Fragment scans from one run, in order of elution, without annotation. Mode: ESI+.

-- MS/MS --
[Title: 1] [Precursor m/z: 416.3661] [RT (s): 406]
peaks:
97.096;79
111.115;49
122.058;64
149.093;59
150.067;77
151.074;561
152.076;163
163.997;45
164.078;139
177.090;136
191.105;255
206.115;67
231.164;82
231.959;45
246.955;47
261.896;57
331.889;45
362.118;67
387.360;57
397.349;49
414.333;52
416.366;999

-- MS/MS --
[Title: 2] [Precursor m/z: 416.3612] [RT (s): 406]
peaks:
80.943;101
106.029;91
134.090;110
149.020;106
151.044;96
151.072;999
164.076;101
177.091;134
191.106;327
192.102;91
193.082;101
205.119;134
236.978;101
237.076;130
254.178;149
261.142;96
267.015;106
273.214;101
320.091;154
327.216;91
356.756;110
398.358;101

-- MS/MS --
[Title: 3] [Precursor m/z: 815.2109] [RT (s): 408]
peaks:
149.039;67
221.087;117
223.081;92
225.041;65
266.998;68
281.049;118
285.004;76
296.095;65
299.062;488
300.065;120
301.055;107
344.971;57
355.069;999
356.067;133
357.068;126
359.029;187
360.030;81
369.120;168
401.994;72
415.033;133
503.113;170
771.329;70

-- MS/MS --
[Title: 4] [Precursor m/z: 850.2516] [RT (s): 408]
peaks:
166.129;233
175.134;144
223.057;279
233.176;192
281.052;149
285.007;255
291.219;235
297.079;228
299.060;353
300.069;139
355.069;999
356.068;288
357.066;271
359.030;283
371.100;749
372.102;267
373.093;286
429.086;346
430.099;146
445.115;377
446.114;166
447.129;190

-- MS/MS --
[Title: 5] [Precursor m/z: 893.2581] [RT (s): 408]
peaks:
167.057;160
224.058;184
266.999;160
281.052;168
285.014;142
297.077;166
299.063;274
355.069;999
356.069;492
357.071;220
359.030;264
371.101;789
372.100;355
373.082;248
429.089;391
431.081;153
445.116;471
446.122;251
503.105;318
504.111;168
505.107;173
815.218;171

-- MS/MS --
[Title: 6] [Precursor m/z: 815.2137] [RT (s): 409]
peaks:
117.085;99
149.040;155
221.082;99
225.041;138
239.092;495
281.050;119
295.117;93
299.061;421
300.061;97
341.014;89
345.970;89
355.071;999
356.071;468
357.069;97
358.068;129
359.034;163
359.072;102
360.029;114
373.084;165
415.037;150
429.085;106
578.103;114

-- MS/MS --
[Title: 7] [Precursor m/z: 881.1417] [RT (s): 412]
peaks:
99.075;294
101.092;208
108.082;352
115.073;211
117.088;302
137.102;208
166.124;355
175.130;638
195.147;278
204.153;269
233.173;999
262.196;302
263.202;144
291.219;472
291.722;128
320.243;144
349.256;153
349.759;125
349.778;158
425.318;203
483.355;180
879.590;130

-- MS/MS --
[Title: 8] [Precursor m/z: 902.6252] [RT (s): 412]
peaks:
87.040;68
99.077;55
117.084;64
164.989;53
177.112;85
186.124;90
215.137;62
244.168;102
264.175;53
302.198;55
331.227;75
348.696;53
367.265;75
389.261;64
447.287;51
578.535;58
679.439;83
761.275;53
900.163;92
900.610;105
900.653;135
902.626;999

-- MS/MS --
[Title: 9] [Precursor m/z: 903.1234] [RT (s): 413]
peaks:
117.101;47
166.133;46
186.124;39
215.025;38
273.169;38
447.289;55
553.360;43
621.417;46
652.614;43
734.989;39
735.472;43
737.493;49
795.551;150
818.850;47
850.526;39
851.184;43
865.095;46
865.311;41
900.151;87
900.643;164
901.138;71
903.124;999

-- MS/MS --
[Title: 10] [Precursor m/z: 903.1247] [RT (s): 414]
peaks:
117.097;42
157.118;57
186.117;46
302.220;51
321.155;37
337.097;67
398.281;44
456.322;45
589.183;38
601.083;35
679.455;88
737.517;60
738.528;40
775.499;42
853.571;42
854.565;40
899.651;100
900.142;103
900.644;131
901.145;87
901.619;35
903.123;999

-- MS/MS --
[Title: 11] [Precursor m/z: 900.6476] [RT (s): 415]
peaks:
87.045;218
117.089;160
137.106;160
141.077;173
233.170;154
285.005;224
389.259;160
447.289;314
463.020;166
495.818;166
506.333;199
520.784;205
535.292;160
563.373;288
631.668;173
661.624;224
795.543;166
853.585;333
855.610;179
871.912;173
898.158;224
900.647;999

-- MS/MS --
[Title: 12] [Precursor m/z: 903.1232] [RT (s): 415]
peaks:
100.080;51
186.121;88
233.180;72
276.122;54
293.204;89
314.231;54
447.298;67
497.239;53
563.383;70
616.867;54
709.505;53
737.754;51
776.513;51
795.538;68
796.518;93
822.465;53
849.207;60
853.566;70
900.151;316
900.635;175
901.158;121
903.127;999

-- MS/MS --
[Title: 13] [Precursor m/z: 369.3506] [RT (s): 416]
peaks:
93.068;109
106.068;54
109.097;122
119.080;166
135.111;170
137.055;102
146.858;67
147.109;183
161.130;224
199.056;61
201.158;58
217.186;67
234.231;74
243.206;54
245.219;83
248.237;58
257.233;99
273.255;64
284.949;58
311.911;90
367.118;74
369.354;999

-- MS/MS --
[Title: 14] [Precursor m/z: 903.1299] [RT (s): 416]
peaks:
87.038;71
115.068;48
117.089;113
217.066;46
273.160;45
505.342;133
506.372;50
555.382;51
563.374;80
616.957;58
679.449;123
680.476;50
774.663;48
776.208;53
795.540;111
891.640;63
896.907;48
900.156;138
900.649;267
901.151;83
901.612;66
903.122;999

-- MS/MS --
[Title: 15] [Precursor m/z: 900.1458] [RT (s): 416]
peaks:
175.133;550
186.120;797
196.155;382
203.087;348
289.200;337
297.091;359
299.738;359
331.095;460
358.159;404
448.307;404
457.007;348
505.369;438
506.332;370
532.907;438
619.458;370
621.423;348
679.473;999
719.493;370
773.851;415
783.833;561
898.167;382
900.145;920

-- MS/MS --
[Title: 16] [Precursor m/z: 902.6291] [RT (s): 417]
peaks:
99.078;45
115.078;40
157.097;56
244.169;46
264.183;48
273.179;43
302.211;78
389.255;41
505.340;86
514.853;43
563.399;67
679.461;105
735.506;67
738.507;45
842.988;46
858.054;41
900.047;51
900.149;156
900.227;46
900.274;48
900.655;364
902.624;999

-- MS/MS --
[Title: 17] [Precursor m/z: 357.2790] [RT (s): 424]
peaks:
135.116;80
163.072;140
163.149;63
171.115;90
177.115;150
190.074;103
196.139;117
211.139;83
213.006;97
219.133;73
237.184;70
263.197;80
275.190;77
276.879;77
310.306;120
331.755;100
341.301;83
343.264;80
355.107;83
355.280;286
355.313;73
357.278;999

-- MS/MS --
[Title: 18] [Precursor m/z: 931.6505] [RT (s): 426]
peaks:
157.126;60
186.121;60
233.176;60
271.192;78
291.211;69
295.101;58
429.294;60
449.304;67
510.923;55
621.425;65
622.587;62
719.512;67
738.507;67
782.966;60
833.396;58
849.035;58
852.514;58
873.253;65
927.197;69
929.169;233
929.666;180
931.646;999

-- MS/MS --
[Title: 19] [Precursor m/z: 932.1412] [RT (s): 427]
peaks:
157.102;126
175.131;91
215.144;67
233.177;67
268.070;61
273.187;69
331.722;59
476.323;65
505.342;152
563.372;65
564.388;93
593.110;61
621.413;87
679.466;85
679.514;74
849.015;63
929.037;85
929.163;324
929.671;143
929.743;96
930.177;150
932.150;999

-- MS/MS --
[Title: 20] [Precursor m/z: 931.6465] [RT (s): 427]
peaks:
87.039;67
117.087;129
157.103;92
175.137;100
186.121;76
215.139;54
244.165;56
401.278;53
487.321;94
505.331;56
563.388;102
611.937;54
621.406;56
654.192;63
656.034;53
795.543;56
853.587;78
912.657;56
927.687;103
929.177;352
929.663;317
931.644;999

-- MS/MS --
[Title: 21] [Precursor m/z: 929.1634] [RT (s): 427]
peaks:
115.073;389
157.104;999
175.132;714
186.127;493
195.161;493
240.000;376
300.225;661
324.179;389
387.296;506
418.291;376
431.005;363
463.802;441
505.333;856
545.397;389
680.468;675
737.504;441
738.509;454
853.588;519
854.597;493
899.497;363
919.169;389
929.154;688

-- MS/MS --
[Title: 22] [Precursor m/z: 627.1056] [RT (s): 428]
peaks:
155.070;60
156.989;68
193.772;45
203.092;45
228.824;56
262.140;43
273.180;61
305.874;43
325.210;47
357.273;54
364.249;47
389.275;52
409.266;91
429.282;45
436.766;54
476.992;45
505.319;56
515.991;47
553.277;53
623.027;91
624.035;999
625.040;146

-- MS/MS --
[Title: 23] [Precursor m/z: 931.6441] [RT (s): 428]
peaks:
76.041;74
99.076;54
115.073;57
137.098;67
157.100;57
184.985;57
186.123;135
197.021;89
206.134;54
233.165;52
263.018;52
292.216;57
331.213;72
331.732;72
438.300;54
679.447;92
795.529;128
912.636;61
922.307;54
929.170;187
929.676;109
931.650;999

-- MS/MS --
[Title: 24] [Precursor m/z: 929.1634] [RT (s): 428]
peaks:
99.076;371
157.118;807
197.111;717
204.156;448
209.116;346
215.160;512
233.173;551
244.176;435
292.221;346
355.075;346
380.770;448
417.078;461
447.290;346
505.378;359
564.383;333
674.503;500
679.440;359
737.510;474
796.558;320
797.543;333
911.626;384
929.167;999

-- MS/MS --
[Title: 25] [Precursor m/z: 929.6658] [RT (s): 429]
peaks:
99.073;321
118.091;367
186.121;299
244.167;459
313.227;287
340.230;287
445.286;459
473.214;299
483.353;287
505.324;367
529.213;287
532.943;287
563.372;999
621.418;310
642.490;310
680.485;367
737.495;436
911.628;310
915.873;299
921.166;505
926.293;413
929.678;873

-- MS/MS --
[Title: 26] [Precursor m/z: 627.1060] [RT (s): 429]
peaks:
115.073;26
117.089;29
193.769;46
209.024;23
215.140;30
233.172;84
247.839;26
331.225;24
333.942;30
363.909;29
393.972;23
409.267;24
475.950;23
476.012;30
542.015;83
560.018;23
563.360;34
603.369;23
617.059;28
623.024;78
624.034;999
625.016;69

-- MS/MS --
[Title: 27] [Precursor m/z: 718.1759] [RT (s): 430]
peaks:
99.078;86
166.128;146
174.076;71
204.154;81
215.141;81
221.150;73
302.212;133
317.910;120
338.231;102
340.270;73
357.275;999
358.284;392
384.265;84
402.950;71
415.738;86
467.308;139
525.404;94
551.334;110
554.376;81
583.383;81
584.394;71
663.448;107

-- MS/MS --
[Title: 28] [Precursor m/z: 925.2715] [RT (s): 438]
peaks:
225.043;208
281.047;188
283.050;114
285.010;191
297.080;177
299.060;397
341.025;151
355.066;999
356.075;428
371.101;702
372.100;308
373.090;451
429.089;322
430.078;134
431.082;240
445.119;502
446.128;360
447.112;285
503.107;120
503.155;117
922.004;160
925.261;117

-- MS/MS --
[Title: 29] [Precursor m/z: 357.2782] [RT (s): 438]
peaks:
119.083;115
135.104;87
147.114;72
163.065;150
190.115;78
192.140;78
195.137;69
201.161;106
215.180;184
229.195;165
244.214;200
269.103;94
275.092;72
287.170;97
293.798;87
297.070;91
318.986;72
319.198;78
331.905;72
335.963;72
355.287;234
357.278;999

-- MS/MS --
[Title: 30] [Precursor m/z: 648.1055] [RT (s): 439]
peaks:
117.084;56
137.105;45
174.067;34
175.133;80
193.776;38
195.146;41
233.102;36
244.161;42
247.835;61
293.227;43
302.204;47
302.713;34
337.104;999
338.072;34
338.108;158
349.209;62
350.212;34
438.293;37
481.216;43
563.385;36
645.386;37
648.105;221

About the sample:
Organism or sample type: Homo sapiens
Mass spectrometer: maXis
Study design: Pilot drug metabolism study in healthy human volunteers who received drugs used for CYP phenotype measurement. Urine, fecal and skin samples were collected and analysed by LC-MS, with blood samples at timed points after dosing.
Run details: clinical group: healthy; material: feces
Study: DrugMetabolism
